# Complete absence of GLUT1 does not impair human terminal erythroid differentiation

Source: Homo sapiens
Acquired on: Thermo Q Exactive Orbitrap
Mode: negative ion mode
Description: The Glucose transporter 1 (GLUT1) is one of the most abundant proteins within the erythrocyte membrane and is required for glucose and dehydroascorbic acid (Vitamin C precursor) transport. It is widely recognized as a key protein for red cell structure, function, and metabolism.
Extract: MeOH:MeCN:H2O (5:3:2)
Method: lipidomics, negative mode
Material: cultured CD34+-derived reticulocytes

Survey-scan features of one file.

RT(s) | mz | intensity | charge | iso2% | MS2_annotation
13 | 611.1446 | 2.0e7 | - | - |
13 | 306.0764 | 1.3e7 | 1 | - |
13 | 305.0686 | 8.6e6 | - | - |
13 | 426.0221 | 6.3e6 | - | - |
13 | 346.0557 | 2.0e6 | - | - |
13 | 259.0223 | 1.2e6 | - | - |
13 | 633.1271 | 6.4e5 | - | - |
14 | 179.0553 | 1.6e7 | 1 | - |
14 | 195.0503 | 5.9e6 | - | - |
14 | 134.8934 | 5.8e6 | - | - |
14 | 328.0585 | 3.5e6 | - | - |
14 | 136.8904 | 2.1e6 | - | - |
14 | 128.0341 | 1.7e6 | - | - |
14 | 167.0201 | 1.5e6 | - | - |
14 | 132.0290 | 8.6e5 | - | - |
14 | 165.0395 | 8.3e5 | - | - |
14 | 655.1095 | 5.7e5 | - | - |
14 | 163.0602 | 3.9e5 | - | - |
14 | 344.0322 | 2.1e5 | - | - |
15 | 215.0323 | 1.0e8 | - | - |
15 | 314.8930 | 5.9e6 | - | - |
15 | 316.8899 | 5.5e6 | - | - |
15 | 245.0431 | 5.1e6 | - | - |
15 | 150.8855 | 4.4e6 | - | - |
15 | 234.8864 | 3.4e6 | - | - |
15 | 232.8894 | 3.3e6 | - | - |
15 | 398.8929 | 2.1e6 | - | - |
15 | 308.8195 | 2.0e6 | - | - |
15 | 396.8959 | 2.0e6 | - | - |
15 | 318.8869 | 1.8e6 | - | - |
15 | 306.8224 | 1.6e6 | - | - |
15 | 456.8515 | 1.2e6 | - | - |
15 | 310.8167 | 1.2e6 | - | - |
15 | 174.9301 | 1.2e6 | - | - |
15 | 480.8959 | 1.2e6 | - | - |
15 | 538.8544 | 1.1e6 | - | - |
15 | 236.8835 | 1.0e6 | - | - |
15 | 176.9272 | 9.2e5 | - | - |
15 | 376.8278 | 6.2e5 | - | - |
15 | 374.8307 | 5.6e5 | - | - |
15 | 308.8016 | 4.5e5 | - | - |
15 | 390.8049 | 3.4e5 | - | - |
16 | 181.0710 | 1.5e7 | 1 | - |
16 | 338.9373 | 6.4e6 | - | - |
16 | 256.9342 | 3.9e6 | - | - |
16 | 340.9342 | 3.9e6 | - | - |
16 | 198.9749 | 3.1e6 | - | - |
16 | 420.9407 | 2.9e6 | - | - |
16 | 258.9133 | 2.8e6 | - | - |
16 | 258.9312 | 2.5e6 | - | - |
16 | 502.9438 | 2.1e6 | - | - |
16 | 340.9168 | 1.9e6 | - | - |
16 | 422.9376 | 1.8e6 | - | - |
16 | 436.9144 | 1.7e6 | - | - |
16 | 518.9178 | 1.7e6 | - | - |
16 | 354.9114 | 1.6e6 | - | - |
16 | 332.8641 | 1.3e6 | - | - |
16 | 356.9084 | 1.3e6 | - | - |
16 | 584.9471 | 1.3e6 | - | - |
16 | 330.8669 | 1.2e6 | - | - |
16 | 496.8702 | 1.1e6 | - | - |
16 | 438.9115 | 1.1e6 | - | - |
16 | 504.9408 | 1.1e6 | - | - |
16 | 576.8760 | 1.1e6 | - | - |
16 | 478.8987 | 1.0e6 | - | - |
16 | 200.9720 | 1.0e6 | - | - |
16 | 578.8740 | 1.0e6 | - | - |
16 | 494.8733 | 9.4e5 | - | - |
16 | 562.9002 | 9.0e5 | - | - |
16 | 316.8721 | 8.9e5 | - | - |
16 | 560.9015 | 8.7e5 | - | - |
16 | 398.8751 | 8.3e5 | - | - |
16 | 239.0771 | 8.0e5 | - | - |
16 | 636.8327 | 7.7e5 | - | - |
16 | 260.9104 | 7.7e5 | - | - |
16 | 272.9083 | 6.9e5 | - | - |
16 | 143.0338 | 6.7e5 | - | - |
16 | 342.9310 | 6.4e5 | - | - |
16 | 718.8357 | 6.1e5 | - | - |
16 | 318.8690 | 6.0e5 | - | - |
16 | 342.9136 | 5.9e5 | - | - |
16 | 400.8720 | 5.2e5 | - | - |
16 | 274.9054 | 4.9e5 | - | - |
16 | 332.8464 | 4.8e5 | - | - |
16 | 414.8493 | 4.7e5 | - | - |
16 | 176.9093 | 3.4e5 | - | - |
16 | 334.8434 | 3.1e5 | - | - |
16 | 392.8019 | 3.1e5 | - | - |
16 | 498.8677 | 3.0e5 | - | - |
16 | 131.0337 | 2.3e5 | - | - |
18 | 305.0232 | 2.1e7 | 1 | 1 |
18 | 387.0264 | 1.9e7 | 1 | 2 |
18 | 223.0196 | 1.2e7 | 1 | - |
18 | 469.0293 | 9.3e6 | 1 | - |
18 | 362.9820 | 7.9e6 | 1 | 34 |
18 | 280.9787 | 7.3e6 | - | - |
18 | 551.0327 | 4.8e6 | 1 | - |
18 | 282.9579 | 4.8e6 | - | - |
18 | 444.9850 | 4.5e6 | 1 | 29 |
18 | 485.0034 | 3.4e6 | 1 | - |
18 | 364.9609 | 2.7e6 | - | - |
18 | 378.9558 | 2.7e6 | 1 | 41 |
18 | 526.9881 | 2.7e6 | 1 | 37 |
18 | 460.9591 | 2.5e6 | 1 | 40 |
18 | 178.9719 | 2.5e6 | - | - |
18 | 282.9756 | 2.4e6 | - | - |
18 | 542.9622 | 2.4e6 | 1 | 37 |
18 | 633.0360 | 2.4e6 | 1 | - |
18 | 624.9654 | 1.9e6 | - | - |
18 | 298.9317 | 1.6e6 | - | - |
18 | 608.9916 | 1.6e6 | 1 | 29 |
18 | 380.9349 | 1.4e6 | - | - |
18 | 296.9526 | 1.4e6 | - | - |
18 | 706.9686 | 1.2e6 | - | - |
18 | 446.9641 | 1.2e6 | - | - |
18 | 715.0392 | 1.2e6 | - | - |
18 | 422.9197 | 1.0e6 | - | - |
18 | 200.9540 | 9.9e5 | - | - |
18 | 690.9947 | 9.2e5 | - | - |
18 | 462.9381 | 9.1e5 | - | - |
18 | 274.8873 | 9.0e5 | - | - |
18 | 558.9360 | 9.0e5 | - | - |
18 | 640.9392 | 8.9e5 | - | - |
18 | 616.8950 | 7.2e5 | - | - |
18 | 476.9328 | 6.9e5 | - | - |
18 | 203.0320 | 6.6e5 | - | - |
18 | 764.9269 | 6.4e5 | - | - |
18 | 528.9667 | 6.3e5 | - | - |
18 | 626.9649 | 6.1e5 | - | - |
18 | 171.0266 | 5.8e5 | - | - |
18 | 788.9716 | 5.8e5 | - | - |
18 | 394.9298 | 5.4e5 | - | - |
18 | 698.8982 | 5.3e5 | - | - |
18 | 298.9498 | 5.2e5 | - | - |
18 | 700.8959 | 5.0e5 | - | - |
18 | 780.9017 | 4.3e5 | - | - |
18 | 708.9684 | 4.1e5 | - | - |
18 | 766.9247 | 4.1e5 | - | - |
18 | 772.9976 | 4.0e5 | - | - |
18 | 373.0107 | 3.7e5 | - | - |
18 | 560.9331 | 3.7e5 | - | - |
18 | 195.0868 | 3.7e5 | - | - |
18 | 478.9303 | 3.5e5 | - | - |
18 | 782.8990 | 3.2e5 | - | - |
18 | 870.9753 | 3.2e5 | - | - |
18 | 358.8877 | 2.9e5 | - | - |
18 | 291.0077 | 2.7e5 | - | - |
18 | 350.0404 | 2.5e5 | - | - |
18 | 187.0968 | 2.3e5 | - | - |
18 | 261.0594 | 2.3e5 | - | - |
18 | 134.0460 | 2.1e5 | - | - |
18 | 154.0611 | 2.0e5 | - | - |
18 | 610.9670 | 1.9e5 | - | - |
19 | 141.0158 | 5.2e7 | 1 | 1 |
19 | 403.0002 | 4.4e6 | 1 | - |
19 | 567.0066 | 2.9e6 | 1 | - |
19 | 320.9972 | 2.8e6 | - | - |
19 | 156.9898 | 1.9e6 | - | - |
19 | 649.0100 | 1.7e6 | - | - |
19 | 582.9803 | 8.6e5 | - | - |
19 | 731.0134 | 8.5e5 | - | - |
19 | 500.9775 | 8.5e5 | - | - |
19 | 238.9937 | 7.6e5 | - | - |
19 | 418.9743 | 7.3e5 | - | - |
19 | 722.9427 | 7.0e5 | - | - |
19 | 544.9404 | 5.2e5 | - | - |
19 | 648.9265 | 4.4e5 | - | - |
19 | 804.9457 | 4.0e5 | - | - |
19 | 730.9297 | 3.8e5 | - | - |
19 | 566.9230 | 3.7e5 | - | - |
19 | 624.8819 | 3.1e5 | - | - |
19 | 396.9088 | 2.8e5 | - | - |
19 | 314.9059 | 2.6e5 | - | - |
19 | 608.9082 | 2.6e5 | - | - |
19 | 722.8589 | 2.5e5 | - | - |
19 | 682.8412 | 2.4e5 | - | - |
19 | 746.9046 | 2.4e5 | - | - |
19 | 509.0217 | 2.4e5 | - | - |
19 | 598.9544 | 2.4e5 | - | - |
19 | 656.9130 | 2.3e5 | - | - |
19 | 664.9004 | 2.2e5 | - | - |
20 | 345.0157 | 7.5e5 | - | - |
20 | 171.1018 | 5.9e5 | - | - |
20 | 263.0125 | 4.1e5 | - | - |
20 | 320.9714 | 4.0e5 | - | - |
20 | 427.0182 | 3.8e5 | - | - |
20 | 410.9875 | 3.3e5 | - | - |
20 | 442.9928 | 3.0e5 | - | - |
20 | 468.9458 | 2.8e5 | - | - |
20 | 386.9430 | 2.4e5 | - | - |
20 | 360.9898 | 2.3e5 | - | - |
20 | 484.9204 | 2.3e5 | - | - |
20 | 574.9940 | 2.2e5 | - | - |
20 | 296.9267 | 2.2e5 | - | - |
20 | 524.9956 | 2.1e5 | - | - |
20 | 185.1175 | 2.1e5 | - | - |
20 | 181.0085 | 2.1e5 | - | - |
20 | 508.9643 | 2.0e5 | - | - |
20 | 328.9841 | 1.8e5 | - | - |
21 | 161.0445 | 1.6e6 | - | - |
21 | 173.1175 | 1.8e5 | - | - |
23 | 225.1492 | 4.1e5 | - | - |
23 | 195.0656 | 3.0e5 | - | - |
24 | 505.9885 | 2.1e5 | 1 | - |
25 | 309.1709 | 2.3e5 | 1 | - |
25 | 265.1810 | 1.9e5 | - | - |
25 | 242.1759 | 1.3e6 | 1 | - | C13H24NO3-
26 | 144.0444 | 3.3e5 | 1 | - |
26 | 211.0944 | 2.3e5 | - | - |
27 | 129.0909 | 7.0e5 | 1 | - |
27 | 253.1445 | 2.2e5 | 1 | - |
28 | 237.1130 | 3.1e5 | 1 | - |
28 | 237.1493 | 3.5e5 | 1 | - |
28 | 215.1104 | 3.0e5 | 1 | - |
28 | 213.1491 | 3.0e5 | 1 | - |
28 | 169.0861 | 2.0e5 | - | - |
28 | 209.1542 | 3.4e5 | 1 | - |
28 | 165.0399 | 2.0e5 | - | - |
29 | 221.1178 | 1.2e7 | 1 | 1 |
29 | 303.1215 | 8.8e5 | 1 | - |
29 | 243.1000 | 2.9e5 | 1 | 9 |
29 | 279.0769 | 2.4e5 | 1 | 33 |
29 | 241.1443 | 2.7e5 | 1 | - |
31 | 327.1814 | 6.9e5 | 1 | - |
31 | 269.1759 | 6.3e5 | 1 | - | C15H25O4-
31 | 177.0912 | 2.2e5 | 1 | - |
32 | 287.1290 | 1.9e5 | 1 | - |
33 | 267.1239 | 2.1e5 | 1 | - |
33 | 329.1429 | 7.9e5 | 1 | 4 |
35 | 279.1602 | 2.2e5 | 1 | - |
35 | 307.1552 | 4.9e5 | 1 | - | C17H23O5-
36 | 293.1760 | 4.5e5 | 1 | - | C17H25O4-
37 | 277.1445 | 3.8e5 | 1 | - |
38 | 265.1809 | 6.2e5 | 1 | - |
38 | 291.1603 | 4.0e5 | 1 | - |
38 | 247.1702 | 2.8e5 | 1 | - |
38 | 309.1708 | 5.5e6 | 1 | 2 |
38 | 209.1541 | 3.9e5 | 1 | - |
38 | 391.1739 | 3.2e5 | 1 | - |
43 | 241.0845 | 2.6e5 | 1 | 8 |
43 | 143.1065 | 2.9e7 | 1 | - |
43 | 225.1104 | 2.9e6 | 1 | 1 |
43 | 144.1099 | 2.6e6 | 1 | - |
43 | 309.2048 | 2.1e5 | 1 | - |
45 | 247.1701 | 2.7e5 | - | - |
45 | 255.0792 | 8.5e5 | 1 | 32 |
48 | 180.8586 | 2.1e5 | - | - |
49 | 309.1708 | 4.8e6 | 1 | 2 | C17H25O5-
50 | 293.1759 | 5.5e5 | 1 | - |
50 | 231.1751 | 4.3e5 | 1 | - |
50 | 263.1652 | 3.6e5 | 1 | - |
50 | 307.1552 | 1.9e5 | 1 | - |
52 | 327.1814 | 2.1e5 | 1 | - |
53 | 192.0659 | 1.9e5 | 1 | - |
55 | 209.1541 | 1.0e6 | 1 | - |
55 | 391.1739 | 1.9e5 | 1 | - |
56 | 146.9648 | 2.9e5 | - | - |
57 | 249.1129 | 4.5e5 | 1 | - | C14H17O4-
58 | 339.1811 | 9.1e5 | 1 | - | C18H27O6-
58 | 375.1581 | 1.9e5 | 1 | 43 |
59 | 217.0864 | 3.5e6 | 1 | - |
59 | 185.1539 | 2.1e5 | - | - |
60 | 249.1857 | 3.9e5 | 1 | - |
60 | 193.1589 | 3.4e5 | 1 | - |
60 | 136.8904 | 3.1e5 | - | - |
60 | 197.1538 | 3.0e5 | 1 | - |
60 | 241.1442 | 2.6e5 | 1 | - |
60 | 293.6985 | 2.0e5 | - | - |
60 | 213.1490 | 1.8e5 | - | - |
61 | 293.1757 | 1.0e8 | 1 | 2 |
61 | 236.1049 | 3.6e7 | 1 | 1 |
61 | 221.1541 | 2.3e7 | 1 | 1 |
61 | 375.1786 | 6.4e6 | 1 | 3 |
61 | 220.1462 | 4.6e6 | - | - |
61 | 587.3588 | 2.5e6 | 1 | 9 |
61 | 329.1523 | 1.3e6 | 1 | 30 |
61 | 134.8934 | 1.0e6 | - | - |
61 | 277.1807 | 1.0e6 | 1 | - |
61 | 351.1342 | 1.0e6 | 1 | 36 |
61 | 609.3407 | 9.7e5 | 1 | 10 |
61 | 391.1527 | 8.1e5 | 1 | - |
61 | 192.1147 | 7.0e5 | 1 | - |
61 | 393.1010 | 6.7e5 | 1 | - |
61 | 457.1820 | 5.4e5 | 1 | - |
61 | 185.5549 | 4.8e5 | - | - |
61 | 356.1715 | 4.8e5 | 1 | - |
61 | 291.1602 | 4.5e5 | 1 | 58 | C17H23O4-
61 | 378.1529 | 3.8e5 | 1 | - |
61 | 218.0943 | 2.1e5 | - | - |
61 | 177.0910 | 2.1e5 | - | - |
62 | 306.0763 | 2.8e5 | 1 | - |
65 | 195.1383 | 1.4e6 | 1 | - |
66 | 239.1285 | 1.2e6 | 1 | - | C13H19O4-
68 | 318.9799 | 2.6e5 | 1 | - |
69 | 407.2803 | 6.9e5 | 1 | 4 |
72 | 157.1223 | 1.8e7 | 1 | - |
72 | 239.1262 | 5.0e5 | 1 | - |
74 | 263.1652 | 1.3e6 | 1 | 1 |
74 | 219.1750 | 4.4e5 | 1 | - |
75 | 350.2337 | 4.9e5 | 1 | - | C20H32NO4-
76 | 275.1654 | 2.3e5 | 1 | - |
77 | 309.1709 | 4.9e5 | 1 | - | C17H25O5-
78 | 293.1759 | 2.4e6 | 1 | 2 | C17H25O4-
79 | 249.1494 | 2.7e6 | 1 | 1 |
79 | 223.1335 | 5.4e6 | 1 | 1 | C13H19O3-
79 | 195.1383 | 5.1e5 | 1 | - |
80 | 193.0863 | 4.4e5 | 1 | - |
82 | 311.1866 | 3.0e5 | 1 | - |
83 | 275.1654 | 9.1e5 | 1 | - |
83 | 247.1702 | 7.2e5 | 1 | - |
83 | 259.1371 | 6.4e5 | 1 | 4 |
83 | 190.0991 | 2.9e5 | 1 | - |
83 | 255.1965 | 3.1e5 | 1 | - |
83 | 217.0865 | 2.9e5 | 1 | - |
84 | 177.0912 | 2.9e5 | 1 | - |
85 | 223.0279 | 6.9e6 | 1 | 10 |
85 | 239.0593 | 3.1e6 | 1 | 10 |
85 | 224.0270 | 8.9e5 | 1 | 7 |
85 | 368.9765 | 4.6e5 | 1 | - |
85 | 240.0582 | 3.9e5 | 1 | 8 |
85 | 203.0739 | 2.4e5 | 1 | - |
86 | 317.1789 | 2.6e6 | 1 | 3 |
87 | 471.2599 | 2.2e5 | 1 | - |
88 | 146.9648 | 8.3e5 | - | - |
89 | 247.1699 | 2.2e7 | 1 | 1 |
89 | 265.1807 | 1.4e7 | 1 | - |
90 | 276.6994 | 5.1e6 | 1 | - |
90 | 278.6655 | 5.9e5 | - | - |
90 | 143.0450 | 2.7e5 | - | - |
91 | 277.1805 | 4.0e9 | 1 | 2 |
91 | 577.3507 | 2.0e7 | 1 | 7 |
91 | 213.5727 | 1.6e7 | - | - |
91 | 205.1589 | 1.5e7 | 1 | - |
91 | 231.1748 | 1.1e7 | 1 | 2 |
91 | 275.1653 | 8.7e6 | 1 | 86 | C17H23O3-
91 | 377.1057 | 8.6e6 | - | - |
91 | 359.1837 | 6.4e6 | 1 | - |
91 | 233.1905 | 6.3e6 | 1 | - |
91 | 362.1583 | 5.8e6 | 1 | - |
91 | 293.1761 | 3.7e6 | 1 | - | C17H25O4-
91 | 593.3246 | 3.1e6 | - | - |
91 | 299.1621 | 3.1e6 | 1 | - |
91 | 211.5567 | 3.0e6 | - | - |
91 | 291.1596 | 2.6e6 | - | - |
91 | 454.1402 | 1.5e6 | 1 | - |
91 | 158.9743 | 1.4e6 | - | - |
91 | 315.1361 | 1.3e6 | - | - |
91 | 221.1177 | 1.2e6 | - | - |
91 | 672.3073 | 1.2e6 | - | - |
91 | 419.1921 | 1.1e6 | 1 | - |
91 | 309.1710 | 9.6e5 | - | - |
91 | 232.1832 | 9.1e5 | - | - |
91 | 175.1119 | 9.1e5 | - | - |
91 | 453.1422 | 8.9e5 | - | - |
91 | 435.1694 | 6.8e5 | - | - |
91 | 220.1465 | 5.6e5 | - | - |
91 | 166.0862 | 3.0e5 | - | - |
92 | 375.1577 | 4.5e5 | - | - |
92 | 211.1333 | 3.5e5 | - | - |
92 | 311.2231 | 2.9e5 | - | - |
92 | 397.1396 | 2.8e5 | - | - |
94 | 201.0248 | 1.5e6 | - | - |
95 | 209.1540 | 2.8e6 | 1 | - |
95 | 249.1494 | 7.3e5 | 1 | - |
96 | 171.1380 | 1.1e7 | 1 | - |
96 | 320.2230 | 1.9e5 | 1 | - |
96 | 253.1419 | 1.9e5 | 1 | - |
96 | 291.1965 | 1.3e6 | 1 | - |
96 | 146.9647 | 6.4e5 | - | - |
97 | 235.9733 | 2.2e6 | 1 | - |
97 | 227.1648 | 2.1e5 | - | - |
98 | 276.6978 | 2.5e5 | - | - |
98 | 275.1654 | 1.1e6 | 1 | - | C17H23O3-
98 | 141.0158 | 6.9e5 | - | - |
99 | 203.0224 | 2.2e5 | - | - |
99 | 289.1808 | 1.6e6 | 1 | 2 | C18H25O3-
101 | 263.1651 | 2.6e6 | 1 | - | C16H23O3-
101 | 339.1196 | 5.8e5 | 1 | - |
101 | 351.1197 | 7.7e5 | 1 | - |
101 | 525.2491 | 3.4e5 | 1 | - |
102 | 395.2434 | 2.0e8 | 1 | 4 |
102 | 458.2393 | 1.1e7 | 1 | 4 |
102 | 431.2202 | 5.4e6 | 1 | 26 |
102 | 477.2474 | 1.4e6 | 1 | - |
102 | 479.2759 | 1.1e6 | 1 | 4 |
102 | 391.2856 | 6.6e5 | 1 | - |
102 | 673.4320 | 4.0e5 | - | - |
102 | 512.1825 | 3.1e5 | - | - |
102 | 135.0649 | 3.1e5 | - | - |
102 | 236.1050 | 3.0e5 | 1 | - |
102 | 221.1542 | 2.6e5 | 1 | - |
102 | 511.1842 | 2.3e5 | - | - |
102 | 485.2760 | 2.0e5 | - | - |
102 | 493.2216 | 1.9e5 | - | - |
103 | 393.2283 | 4.3e6 | 1 | 18 | C22H33O6-
103 | 401.3017 | 2.6e6 | 1 | - |
103 | 341.2809 | 1.9e5 | - | - |
105 | 351.2176 | 5.5e6 | 1 | 3 |
106 | 194.0815 | 2.3e5 | 1 | - |
106 | 293.1759 | 1.3e6 | 1 | 2 | C17H25O4-
